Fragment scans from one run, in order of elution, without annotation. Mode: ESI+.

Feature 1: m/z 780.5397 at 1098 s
strong (>30%): 159.1212 184.0727
medium (5-30%): 107.0848 113.0936 124.9995 192.1844 300.2367 317.2106 556.5563 594.4359 709.3350 748.3654 780.5377

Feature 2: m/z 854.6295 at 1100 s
strong (>30%): 147.0815 854.6333
medium (5-30%): 177.0531 213.1636 446.2328 516.3117 579.5354 692.5781

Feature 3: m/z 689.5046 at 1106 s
strong (>30%): 602.4650 689.5051
medium (5-30%): 128.0324 143.1426 181.0774 185.0768 215.0892 258.1203 293.2840 311.1456 348.2541 377.2261 396.3094 417.2675 435.2773 526.4635 584.4645 671.4791

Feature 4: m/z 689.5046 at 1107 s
strong (>30%): 128.0306 129.0672 139.1137 348.2484 435.2751 602.4733 644.4776 689.5056
medium (5-30%): 123.1164 125.0574 129.0825 223.1492 584.4812

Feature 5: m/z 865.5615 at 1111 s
strong (>30%): 423.2718 441.2818 465.2821 865.5573
medium (5-30%): 123.1164 161.1339 224.1279 318.1667 403.2493 411.2024 431.2256 447.2663 451.3176 525.3187 683.5099 693.4427 747.5062 833.5754

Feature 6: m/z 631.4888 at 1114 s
strong (>30%): 235.1287 319.2242 631.4874
medium (5-30%): 121.0994 173.1328 275.2011 313.1857 375.2457
weak (<5%): 319.1845 335.1725 349.2443

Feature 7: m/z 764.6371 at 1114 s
strong (>30%): 482.3814 500.3920 764.6353
medium (5-30%): 102.0896 102.1285 107.0820 131.0826 133.0859 135.1143 159.0302 165.0899 179.0691 200.1247 236.1480 318.2095 584.4975 711.5946 746.6168

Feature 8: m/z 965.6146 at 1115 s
strong (>30%): 965.6091
medium (5-30%): 107.0865 111.0416 140.0654 153.0532 175.1122 351.2087 360.1938 365.1046 405.1753 540.3846 636.4634 645.4346 671.4222 681.3424
weak (<5%): 276.2086 598.3787

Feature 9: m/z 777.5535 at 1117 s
strong (>30%): 777.5543
medium (5-30%): 184.0810 185.0774 190.0958 385.2171 495.3351 505.3459
weak (<5%): 497.3762

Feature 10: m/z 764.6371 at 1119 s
strong (>30%): 236.1485 500.3916 764.6301
medium (5-30%): 102.0929 131.0860 138.1352 144.0997 179.1056 195.0611 205.1196 222.1969 314.2809 315.2628 410.2775 437.3403 482.3808 510.3134 522.3071

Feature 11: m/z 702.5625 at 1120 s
strong (>30%): 109.1013 127.0734 231.1379 329.2092 347.1837 359.2176
medium (5-30%): 105.0712 135.1141 145.1018 149.0972 151.0739 163.0756 189.0868 207.0354 221.1550 299.1994 309.2206 667.5252

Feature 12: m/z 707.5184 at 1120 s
strong (>30%): 707.5187
medium (5-30%): 163.1145 205.0799 207.0999 255.2012 552.3259
weak (<5%): 648.4683 689.4876

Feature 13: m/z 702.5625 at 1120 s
strong (>30%): 149.1311 175.0731 309.2184 359.2183 607.5043
medium (5-30%): 139.0770 161.0944 227.2010 243.1367 246.2452 313.2162 329.2123 357.2403 407.2371 411.3636 457.3172 511.4215 522.5347

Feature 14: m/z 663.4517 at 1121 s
strong (>30%): 439.1992 495.2638
medium (5-30%): 129.0553 151.1121 163.1498 307.1097 383.1379 389.3625 440.3385 551.3348

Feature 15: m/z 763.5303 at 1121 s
strong (>30%): 521.3021 763.5286
medium (5-30%): 107.0863 209.1297 271.2805 299.2004 395.3602 445.3658 481.2714 483.2890 499.3210 583.5525 676.5400
weak (<5%): 236.1474 507.3018

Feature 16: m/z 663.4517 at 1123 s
strong (>30%): 383.1367 439.1998 495.2620
medium (5-30%): 125.0575 127.1109 136.0353 163.1103 211.0952 249.2171 251.0433 327.0768 394.2062 551.3240

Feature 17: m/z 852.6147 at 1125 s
strong (>30%): 852.6143
medium (5-30%): 107.0848 165.1288 355.0615 389.2251 410.2425 469.2964 609.4315 744.5497 767.5722
weak (<5%): 111.0826 530.3645 673.9626

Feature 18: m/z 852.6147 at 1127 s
strong (>30%): 852.6158
medium (5-30%): 116.0338 315.2009 319.2216 514.3027
weak (<5%): 225.1608 672.6077

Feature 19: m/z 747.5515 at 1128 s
strong (>30%): 747.5519
medium (5-30%): 151.0753 181.1581 197.0768 203.1782 259.1656 318.1799 519.3517 616.4963 685.5179
weak (<5%): 331.2289 379.1826 434.2370 493.3137

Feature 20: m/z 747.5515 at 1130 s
strong (>30%): 747.5493
medium (5-30%): 114.0527 127.1117 135.0821 136.1168 137.0548 147.1184 167.1441 210.1609 318.1800 319.1845 369.1852 465.2960
weak (<5%): 135.1183 142.0775 259.1656 421.2245 534.4252

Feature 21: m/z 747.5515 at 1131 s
strong (>30%): 747.5476
medium (5-30%): 107.0848 146.0351 147.0430 147.1213 163.1495 209.1263 299.1994 318.1783 319.1793 409.2628 433.3226 481.2485 483.2680 573.5121 715.5554
weak (<5%): 287.2008 507.2992

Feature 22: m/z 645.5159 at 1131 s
strong (>30%): 387.2976 645.5102
medium (5-30%): 231.1391 447.1721
weak (<5%): 121.0995

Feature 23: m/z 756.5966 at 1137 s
strong (>30%): 184.0717 185.1521 262.2518 276.2697
medium (5-30%): 109.0256 113.0947 123.1160 159.1176 233.2266 247.2345 248.2369 275.1610 277.2984 294.2744 300.2889 481.2870
weak (<5%): 261.2540 363.1552

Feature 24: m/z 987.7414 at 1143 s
strong (>30%): 987.7382
medium (5-30%): 131.0864 435.1812 452.3972 671.4880 675.5164 689.4882 745.5309
weak (<5%): 151.1093 902.7679

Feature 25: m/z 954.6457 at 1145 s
strong (>30%): 954.6437
medium (5-30%): 113.0948 123.1126 135.1142 147.0445 147.1190 151.1094 165.1255 273.1689 277.2178 295.2296 333.2429 351.2539 492.4080 526.3207
weak (<5%): 477.3960 773.5947

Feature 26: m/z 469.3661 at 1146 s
strong (>30%): 203.0703 469.3669
medium (5-30%): 119.0842 176.0830 191.1072 201.0895 204.0762 205.0868 235.1270

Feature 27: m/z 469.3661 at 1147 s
strong (>30%): 203.0699 469.3655
medium (5-30%): 157.0104 161.0619 177.0853 204.0779 230.0934
weak (<5%): 107.0856

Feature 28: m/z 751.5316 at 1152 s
strong (>30%): 165.0914 495.2889 751.5281
medium (5-30%): 111.1171 127.0369 147.1158 185.0909 201.1237 305.1549 313.1548 339.2869 403.2840 407.2070 469.2742 495.3428 497.2988 523.3267 619.6575

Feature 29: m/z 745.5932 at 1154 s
strong (>30%): 701.6053 745.5955
medium (5-30%): 110.1037 195.0025 253.0796 300.2831 415.3207 433.2362 576.5100 683.5825
weak (<5%): 349.3162 549.5557 683.4376 709.6329

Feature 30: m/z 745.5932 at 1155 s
strong (>30%): 701.5997 745.5927
medium (5-30%): 102.0897 195.0032 197.0749 229.1905 236.2498 252.2655 265.2721 390.3034 565.5330
weak (<5%): 264.2714 265.2506 377.3067 391.2749 497.2991 683.5980 701.5461

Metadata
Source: Oldenlandia diffusa
Instrument: 6545 Q-TOF LC/MS
Preparation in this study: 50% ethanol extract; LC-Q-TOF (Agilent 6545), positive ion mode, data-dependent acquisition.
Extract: 50% ethanol
Material: herbal medicine (traditional Chinese medicine) extract
Dataset: TCM BHSSC 50% EtOH extract Positive ion data
Keywords: TCM, 50% EtOH extract
Repository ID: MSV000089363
